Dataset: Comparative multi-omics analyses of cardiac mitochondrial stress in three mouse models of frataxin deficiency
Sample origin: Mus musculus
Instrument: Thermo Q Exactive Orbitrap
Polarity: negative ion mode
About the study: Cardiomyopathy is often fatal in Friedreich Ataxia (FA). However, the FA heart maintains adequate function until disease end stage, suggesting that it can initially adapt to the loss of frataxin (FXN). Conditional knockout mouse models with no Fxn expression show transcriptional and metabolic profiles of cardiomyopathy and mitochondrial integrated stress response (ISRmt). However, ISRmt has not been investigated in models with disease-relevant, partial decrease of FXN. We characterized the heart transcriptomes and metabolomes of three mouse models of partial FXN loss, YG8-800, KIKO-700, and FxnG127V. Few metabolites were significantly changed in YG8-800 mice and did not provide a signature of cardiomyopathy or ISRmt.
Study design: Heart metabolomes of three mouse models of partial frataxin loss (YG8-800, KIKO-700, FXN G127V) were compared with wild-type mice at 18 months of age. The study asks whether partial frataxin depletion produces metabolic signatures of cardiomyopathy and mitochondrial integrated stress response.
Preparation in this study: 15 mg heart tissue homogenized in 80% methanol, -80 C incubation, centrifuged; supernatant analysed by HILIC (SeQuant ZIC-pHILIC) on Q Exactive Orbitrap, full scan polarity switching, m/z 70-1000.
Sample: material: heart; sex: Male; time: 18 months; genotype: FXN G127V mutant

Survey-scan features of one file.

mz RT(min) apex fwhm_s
168.836 6.59 3.7e4 26
456.995 6.59 3.2e4 22
246.981 6.59 2.6e4 31
338.998 6.59 2.2e4 36
236.992 6.59 2.1e4 79
340.987 6.59 1.7e4 19
125.044 6.59 1.7e4 95
125.900 6.59 1.6e4 14
94.925 6.59 1.5e4 14
381.009 6.61 8.7e4 28
374.992 6.61 4.2e4 28
256.996 6.61 4.1e4 44
441.017 6.61 3.9e4 19
447.034 6.61 2.4e4 18
117.075 6.61 1.4e4 85
150.003 6.61 1.3e4 42
118.059 6.61 1.3e4 14
269.212 6.61 1.1e4 8
359.014 6.64 5.6e4 41
162.023 6.64 1.9e4 14
276.959 6.64 1.4e4 13
199.134 6.64 1.3e4 35
228.064 6.64 1.2e4 8
150.948 6.66 1.9e4 30
204.970 6.66 1.8e4 27
143.054 6.66 1.6e4 82
538.997 6.66 1.2e4 10
149.946 6.68 2.2e4 93
343.037 6.68 2.2e4 23
301.980 6.68 2.1e4 23
263.012 6.68 1.7e4 37
383.983 6.68 1.2e4 6
421.001 6.68 1.2e4 8
132.982 6.70 6.0e4 76
136.015 6.70 2.1e4 115
286.003 6.70 1.3e4 17
222.030 6.72 2.1e4 12
177.034 6.72 1.7e4 99
177.048 6.72 1.7e4 12
320.171 6.72 1.6e4 15
